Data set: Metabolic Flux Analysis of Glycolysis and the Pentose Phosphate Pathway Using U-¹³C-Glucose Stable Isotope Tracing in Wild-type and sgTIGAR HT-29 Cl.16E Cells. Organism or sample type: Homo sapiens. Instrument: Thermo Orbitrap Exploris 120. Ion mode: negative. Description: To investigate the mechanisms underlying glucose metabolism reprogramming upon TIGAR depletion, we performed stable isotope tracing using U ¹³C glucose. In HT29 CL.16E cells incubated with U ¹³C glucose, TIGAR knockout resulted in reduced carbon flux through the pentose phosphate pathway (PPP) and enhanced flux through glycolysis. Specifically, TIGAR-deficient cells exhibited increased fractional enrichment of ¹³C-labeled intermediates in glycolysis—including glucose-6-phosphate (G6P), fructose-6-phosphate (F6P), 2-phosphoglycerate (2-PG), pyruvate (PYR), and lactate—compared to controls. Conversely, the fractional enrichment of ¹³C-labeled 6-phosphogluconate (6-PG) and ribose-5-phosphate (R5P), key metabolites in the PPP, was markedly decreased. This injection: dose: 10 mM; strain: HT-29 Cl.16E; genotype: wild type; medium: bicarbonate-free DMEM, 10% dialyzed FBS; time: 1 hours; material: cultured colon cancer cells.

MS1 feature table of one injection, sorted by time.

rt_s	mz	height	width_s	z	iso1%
516	73.0295	2.0e5	4	-	-
517	168.9894	7.8e5	4	-	-
518	141.0169	1.7e6	1	-	-
518	119.9470	3.8e5	3	-	-
518	143.9915	5.2e5	2	-	-
519	134.8947	2.4e5	4	-	-
520	331.9589	2.5e5	84	-	-
520	141.0170	1.7e6	4	-	-
520	143.9915	5.1e5	1	-	-
520	119.9470	3.6e5	1	-	-
521	112.0517	4.6e5	4	-	-
521	89.0244	2.0e5	2	-	-
522	134.8947	2.5e5	2	-	-
522	119.9470	4.0e5	3	-	-
523	168.9894	8.6e5	4	-	-
523	143.9915	4.9e5	2	-	-
523	89.0244	2.0e5	2	-	-
524	143.9915	4.7e5	1	1	3
524	134.8947	2.3e5	1	-	-
524	112.0517	4.4e5	2	-	-
524	116.9725	2.2e5	3	-	-
525	168.9894	8.5e5	2	-	-
525	134.8947	2.5e5	7	-	-
526	73.0295	2.0e5	9	-	-
526	119.9470	4.2e5	2	-	-
526	112.9856	2.1e5	10	-	-
528	112.0517	4.5e5	45	-	-
528	168.9894	9.1e5	6	-	-
528	119.9470	4.5e5	3	-	-
528	154.9474	2.1e5	7	-	-
531	119.9470	4.8e5	7	-	-
531	223.0284	1.1e6	37	-	-
533	143.9915	3.7e5	4	-	-
533	134.8947	2.6e5	4	-	-
534	141.0170	1.5e6	3	-	-
534	73.0295	2.1e5	9	-	-
537	134.8947	2.5e5	2	-	-
537	168.9894	9.2e5	2	-	-
537	143.9915	3.1e5	4	-	-
538	134.8947	2.4e5	1	-	-
539	141.0170	1.5e6	17	-	-
539	168.9894	9.1e5	1	-	-
539	119.9470	4.9e5	2	-	-
542	143.9915	2.9e5	2	-	-
542	168.9894	1.0e6	3	-	-
543	94.9806	2.0e5	19	-	-
544	143.9915	2.7e5	3	-	-
544	168.9894	9.5e5	3	-	-
545	119.9470	5.3e5	9	-	-
546	134.8947	2.6e5	3	-	-
546	168.9894	9.9e5	3	-	-
547	120.0316	1.9e5	23	-	-
547	116.9286	7.3e5	24	-	-
547	134.8947	2.8e5	4	-	-
548	112.9856	2.3e5	24	-	-
549	143.9915	2.7e5	5	-	-
550	119.9470	4.9e5	1	-	-
550	116.9286	7.3e5	15	-	-
550	85.0043	2.4e5	28	-	-
551	119.9470	5.4e5	5	-	-
551	154.9474	2.4e5	24	-	-
551	134.8947	2.3e5	1	-	-
551	121.9441	2.0e5	14	-	-
551	212.0751	1.9e5	50	-	-
551	168.9894	9.9e5	3	-	-
552	73.0295	2.3e5	4	-	-
552	168.9894	9.5e5	4	-	-
552	101.0608	2.1e5	43	-	-
554	143.9915	2.9e5	3	-	-
554	141.0170	1.5e6	17	-	-
555	134.8947	2.5e5	4	-	-
555	119.9470	4.9e5	2	-	-
556	281.2486	2.7e5	60	-	-
556	143.9914	2.6e5	3	-	-
556	154.9474	2.6e5	11	-	-
556	119.9470	5.5e5	1	-	-
557	283.2643	8.1e5	52	-	-
557	253.2173	2.0e5	55	-	-
557	73.0295	2.3e5	10	-	-
558	134.8947	2.2e5	2	-	-
559	119.9470	5.2e5	2	-	-
559	168.9894	9.8e5	4	-	-
560	256.2363	3.8e5	52	-	-
560	85.0043	3.3e5	11	-	-
561	168.9894	1.0e6	3	-	-
561	143.9915	2.8e5	6	-	-
562	223.0284	1.4e6	35	-	-
562	134.8947	2.4e5	4	-	-
563	209.1547	2.9e5	49	-	-
563	239.0597	3.5e5	52	-	-
563	121.9441	1.9e5	4	-	-
563	384.9715	7.6e5	126	-	-
563	94.9806	2.1e5	27	-	-
563	134.0472	1.9e5	6	-	-
565	119.9470	4.9e5	3	-	-
565	143.9915	2.6e5	2	-	-
565	112.9856	2.2e5	17	-	-
566	168.9894	9.6e5	4	-	-
567	116.9286	6.8e5	3	-	-
567	119.9470	5.0e5	1	-	-
